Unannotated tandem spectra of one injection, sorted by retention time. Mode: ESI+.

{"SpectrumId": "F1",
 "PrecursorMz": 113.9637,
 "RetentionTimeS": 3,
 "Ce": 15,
 "peaks": [[67.784,44],[81.218,58],[89.378,100]]}

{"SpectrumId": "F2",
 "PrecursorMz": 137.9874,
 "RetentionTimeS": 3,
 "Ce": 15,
 "peaks": [[98.093,100]]}

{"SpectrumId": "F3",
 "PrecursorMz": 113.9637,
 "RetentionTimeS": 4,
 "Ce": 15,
 "peaks": [[72.937,100]]}

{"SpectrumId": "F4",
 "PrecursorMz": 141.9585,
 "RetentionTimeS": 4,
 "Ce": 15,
 "peaks": [[73.093,100]]}

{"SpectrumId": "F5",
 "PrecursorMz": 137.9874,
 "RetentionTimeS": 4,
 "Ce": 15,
 "peaks": [[55.934,100]]}

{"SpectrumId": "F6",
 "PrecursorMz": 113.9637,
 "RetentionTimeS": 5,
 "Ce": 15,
 "peaks": [[72.938,100],[82.103,27],[107.019,54],[113.965,41]]}

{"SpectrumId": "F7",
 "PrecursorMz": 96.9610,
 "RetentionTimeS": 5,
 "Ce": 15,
 "peaks": [[86.673,100]]}

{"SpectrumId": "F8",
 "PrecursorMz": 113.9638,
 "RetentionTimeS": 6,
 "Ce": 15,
 "peaks": [[52.001,55],[52.021,76],[55.207,45],[66.797,76],[74.703,47],[82.245,44],[84.313,100]]}

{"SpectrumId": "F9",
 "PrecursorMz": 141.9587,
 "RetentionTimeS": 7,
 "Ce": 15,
 "peaks": [[100.959,100]]}

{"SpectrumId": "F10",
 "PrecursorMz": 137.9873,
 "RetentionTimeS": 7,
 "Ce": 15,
 "peaks": [[96.961,100]]}

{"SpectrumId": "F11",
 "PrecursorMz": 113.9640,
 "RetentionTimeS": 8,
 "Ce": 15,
 "peaks": [[53.213,62],[55.650,50],[88.029,100]]}

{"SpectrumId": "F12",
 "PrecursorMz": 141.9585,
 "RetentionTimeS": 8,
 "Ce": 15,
 "peaks": [[140.649,100]]}

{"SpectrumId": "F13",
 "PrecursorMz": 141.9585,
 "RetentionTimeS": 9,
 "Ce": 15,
 "peaks": [[119.280,100]]}

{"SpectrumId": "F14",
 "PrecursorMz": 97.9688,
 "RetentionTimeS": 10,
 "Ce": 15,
 "peaks": [[53.697,100]]}

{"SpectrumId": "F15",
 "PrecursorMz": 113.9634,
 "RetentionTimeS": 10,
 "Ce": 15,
 "peaks": [[113.962,100]]}

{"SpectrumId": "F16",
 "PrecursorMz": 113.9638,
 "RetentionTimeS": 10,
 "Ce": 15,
 "peaks": [[81.365,93],[97.975,100]]}

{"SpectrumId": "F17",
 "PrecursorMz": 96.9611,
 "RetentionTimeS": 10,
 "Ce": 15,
 "peaks": [[86.245,100]]}

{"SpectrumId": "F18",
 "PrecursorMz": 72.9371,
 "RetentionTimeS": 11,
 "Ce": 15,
 "peaks": [[54.841,100]]}

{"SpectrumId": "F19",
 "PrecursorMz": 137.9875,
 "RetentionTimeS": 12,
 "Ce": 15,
 "peaks": [[96.962,100]]}

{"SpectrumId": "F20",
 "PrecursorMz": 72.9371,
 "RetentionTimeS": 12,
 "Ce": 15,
 "peaks": [[57.690,100]]}

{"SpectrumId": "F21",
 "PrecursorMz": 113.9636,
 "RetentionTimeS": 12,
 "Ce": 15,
 "peaks": [[58.306,57],[59.731,31],[71.092,53],[87.412,100]]}

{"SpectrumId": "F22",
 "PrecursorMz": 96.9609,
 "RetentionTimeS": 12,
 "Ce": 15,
 "peaks": [[56.420,100],[56.663,71]]}

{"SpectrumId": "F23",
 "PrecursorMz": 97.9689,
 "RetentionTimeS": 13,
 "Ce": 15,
 "peaks": [[61.095,100]]}

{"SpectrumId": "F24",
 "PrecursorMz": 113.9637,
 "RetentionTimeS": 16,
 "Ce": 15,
 "peaks": [[57.765,44],[82.364,49],[101.937,100],[110.719,29]]}

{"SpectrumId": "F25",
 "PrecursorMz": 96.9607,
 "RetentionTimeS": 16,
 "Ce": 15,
 "peaks": [[87.740,100]]}

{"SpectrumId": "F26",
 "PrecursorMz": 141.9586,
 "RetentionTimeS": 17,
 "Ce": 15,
 "peaks": [[110.965,100]]}

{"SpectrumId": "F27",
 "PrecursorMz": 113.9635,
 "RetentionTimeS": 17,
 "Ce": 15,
 "peaks": [[65.743,45],[66.829,100],[74.907,54],[83.616,83],[92.198,98],[106.954,86]]}

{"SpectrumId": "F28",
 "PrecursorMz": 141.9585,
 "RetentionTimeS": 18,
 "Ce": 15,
 "peaks": [[97.967,100]]}

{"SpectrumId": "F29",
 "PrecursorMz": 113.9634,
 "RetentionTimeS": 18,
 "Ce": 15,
 "peaks": [[55.930,100],[79.898,71],[87.005,100],[101.067,71]]}

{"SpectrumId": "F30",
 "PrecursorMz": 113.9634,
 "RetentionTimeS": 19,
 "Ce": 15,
 "peaks": [[72.940,100]]}

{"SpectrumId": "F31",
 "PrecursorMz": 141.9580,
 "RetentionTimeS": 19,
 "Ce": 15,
 "peaks": [[142.121,100]]}

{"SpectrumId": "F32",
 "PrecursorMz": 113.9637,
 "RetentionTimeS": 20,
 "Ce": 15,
 "peaks": [[54.955,39],[79.955,39],[90.988,33],[109.903,100]]}

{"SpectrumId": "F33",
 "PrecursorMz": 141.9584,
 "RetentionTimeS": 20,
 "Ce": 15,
 "peaks": [[100.958,100]]}

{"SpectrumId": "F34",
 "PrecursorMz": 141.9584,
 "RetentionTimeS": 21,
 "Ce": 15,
 "peaks": [[137.506,100]]}

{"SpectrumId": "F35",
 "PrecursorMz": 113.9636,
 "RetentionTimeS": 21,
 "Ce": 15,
 "peaks": [[87.144,86],[109.218,100],[112.302,49]]}

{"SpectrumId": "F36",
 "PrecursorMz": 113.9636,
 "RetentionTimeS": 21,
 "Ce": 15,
 "peaks": [[73.466,100]]}

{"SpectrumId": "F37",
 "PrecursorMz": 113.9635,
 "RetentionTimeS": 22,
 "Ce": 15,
 "peaks": [[55.444,61],[77.955,65],[84.251,100],[113.964,65]]}

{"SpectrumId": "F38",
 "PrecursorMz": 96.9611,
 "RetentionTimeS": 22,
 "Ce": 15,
 "peaks": [[92.742,100]]}

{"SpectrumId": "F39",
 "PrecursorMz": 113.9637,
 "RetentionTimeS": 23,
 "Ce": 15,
 "peaks": [[56.255,68],[61.348,68],[73.125,41],[86.344,100],[108.083,46]]}

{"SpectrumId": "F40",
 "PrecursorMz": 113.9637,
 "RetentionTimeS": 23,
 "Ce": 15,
 "peaks": [[113.963,100]]}

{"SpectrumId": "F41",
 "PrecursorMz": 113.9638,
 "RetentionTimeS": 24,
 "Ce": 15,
 "peaks": [[50.691,46],[57.508,46],[70.501,62],[85.281,100],[87.159,48],[90.502,41]]}

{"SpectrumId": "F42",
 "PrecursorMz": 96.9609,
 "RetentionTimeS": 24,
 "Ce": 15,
 "peaks": [[80.279,100]]}

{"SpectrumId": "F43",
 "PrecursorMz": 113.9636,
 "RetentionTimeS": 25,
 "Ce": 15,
 "peaks": [[63.082,33],[72.936,90],[94.946,100],[96.950,31],[108.851,54]]}

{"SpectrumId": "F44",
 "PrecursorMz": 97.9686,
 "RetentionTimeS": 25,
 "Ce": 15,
 "peaks": [[96.643,100]]}

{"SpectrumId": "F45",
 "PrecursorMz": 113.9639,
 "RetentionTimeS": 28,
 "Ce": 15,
 "peaks": [[54.587,85],[71.419,46],[84.668,36],[96.053,100],[107.905,82],[109.541,71]]}

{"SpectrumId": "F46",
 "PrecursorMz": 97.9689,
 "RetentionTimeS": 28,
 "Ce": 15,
 "peaks": [[79.942,100]]}

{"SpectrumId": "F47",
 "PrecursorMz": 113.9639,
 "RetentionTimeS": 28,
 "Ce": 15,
 "peaks": [[72.935,100]]}

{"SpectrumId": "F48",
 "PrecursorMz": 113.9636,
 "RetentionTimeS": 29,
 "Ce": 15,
 "peaks": [[59.363,43],[73.778,52],[77.547,57],[87.482,100],[102.447,43]]}

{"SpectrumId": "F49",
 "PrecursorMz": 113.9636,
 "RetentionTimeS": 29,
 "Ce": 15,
 "peaks": [[91.790,100]]}

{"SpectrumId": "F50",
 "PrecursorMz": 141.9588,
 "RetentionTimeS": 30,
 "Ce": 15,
 "peaks": [[100.933,100]]}

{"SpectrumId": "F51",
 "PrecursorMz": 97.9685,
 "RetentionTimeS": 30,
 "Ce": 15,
 "peaks": [[55.266,64],[57.218,100],[71.391,68]]}

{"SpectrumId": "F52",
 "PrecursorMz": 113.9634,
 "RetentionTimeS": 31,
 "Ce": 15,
 "peaks": [[60.106,85],[69.345,91],[71.418,100],[72.937,91]]}

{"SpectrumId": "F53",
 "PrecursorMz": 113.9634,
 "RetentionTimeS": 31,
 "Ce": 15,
 "peaks": [[72.937,92],[101.357,100],[110.994,65]]}

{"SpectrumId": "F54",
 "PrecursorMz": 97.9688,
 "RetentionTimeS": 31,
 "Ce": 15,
 "peaks": [[80.038,100],[95.697,91]]}

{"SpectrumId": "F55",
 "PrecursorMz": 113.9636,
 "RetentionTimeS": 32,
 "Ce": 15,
 "peaks": [[50.380,40],[70.683,63],[82.765,100],[86.411,73],[93.903,40],[111.397,48]]}

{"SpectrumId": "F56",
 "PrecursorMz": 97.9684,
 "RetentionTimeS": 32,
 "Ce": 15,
 "peaks": [[50.826,100],[72.022,15]]}

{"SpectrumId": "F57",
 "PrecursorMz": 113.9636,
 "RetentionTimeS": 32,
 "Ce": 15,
 "peaks": [[72.935,100]]}

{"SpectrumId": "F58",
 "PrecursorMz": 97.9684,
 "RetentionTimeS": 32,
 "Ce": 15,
 "peaks": [[85.151,100]]}

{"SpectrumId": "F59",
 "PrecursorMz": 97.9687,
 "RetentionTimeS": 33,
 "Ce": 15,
 "peaks": [[51.538,42],[59.697,51],[76.025,67],[76.841,100]]}

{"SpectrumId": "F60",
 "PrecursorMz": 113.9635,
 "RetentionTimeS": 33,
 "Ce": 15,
 "peaks": [[71.066,100],[95.033,47]]}

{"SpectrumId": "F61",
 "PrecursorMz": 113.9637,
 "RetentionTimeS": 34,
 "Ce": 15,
 "peaks": [[60.278,100]]}

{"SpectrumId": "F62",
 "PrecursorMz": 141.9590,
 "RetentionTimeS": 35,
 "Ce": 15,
 "peaks": [[142.125,100]]}

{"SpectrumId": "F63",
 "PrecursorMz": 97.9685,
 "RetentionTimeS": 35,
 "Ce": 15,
 "peaks": [[60.867,100],[81.008,55],[91.710,84]]}

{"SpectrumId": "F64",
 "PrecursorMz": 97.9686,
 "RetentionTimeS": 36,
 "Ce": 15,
 "peaks": [[72.249,100]]}

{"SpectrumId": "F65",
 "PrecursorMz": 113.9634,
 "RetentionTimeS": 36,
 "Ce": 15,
 "peaks": [[85.320,100],[86.019,8]]}

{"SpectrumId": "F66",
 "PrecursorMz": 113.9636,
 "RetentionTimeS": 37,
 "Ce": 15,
 "peaks": [[60.988,48],[68.788,44],[83.126,71],[87.392,100],[96.219,56]]}

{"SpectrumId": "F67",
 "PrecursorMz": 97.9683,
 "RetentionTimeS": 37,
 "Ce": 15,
 "peaks": [[79.804,100]]}

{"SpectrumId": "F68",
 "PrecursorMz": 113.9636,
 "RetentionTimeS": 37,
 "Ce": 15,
 "peaks": [[67.179,34],[95.172,100]]}

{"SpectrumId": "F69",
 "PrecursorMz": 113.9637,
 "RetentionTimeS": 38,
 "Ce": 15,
 "peaks": [[56.815,41],[65.940,41],[76.212,59],[79.837,27],[93.555,100],[96.168,63],[105.545,33],[108.641,63]]}

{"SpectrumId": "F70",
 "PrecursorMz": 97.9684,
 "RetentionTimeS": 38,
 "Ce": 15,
 "peaks": [[67.760,100]]}

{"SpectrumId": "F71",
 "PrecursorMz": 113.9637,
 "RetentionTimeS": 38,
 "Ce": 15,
 "peaks": [[94.965,100]]}

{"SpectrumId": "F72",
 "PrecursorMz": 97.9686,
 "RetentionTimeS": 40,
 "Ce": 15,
 "peaks": [[80.974,100]]}

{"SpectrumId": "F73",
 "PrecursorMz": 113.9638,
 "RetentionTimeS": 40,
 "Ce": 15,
 "peaks": [[113.963,100]]}

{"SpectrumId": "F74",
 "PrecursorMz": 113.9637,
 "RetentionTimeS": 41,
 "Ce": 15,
 "peaks": [[52.450,100],[67.881,51],[78.735,49],[97.273,59]]}

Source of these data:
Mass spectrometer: Waters SYNAPT G2-S
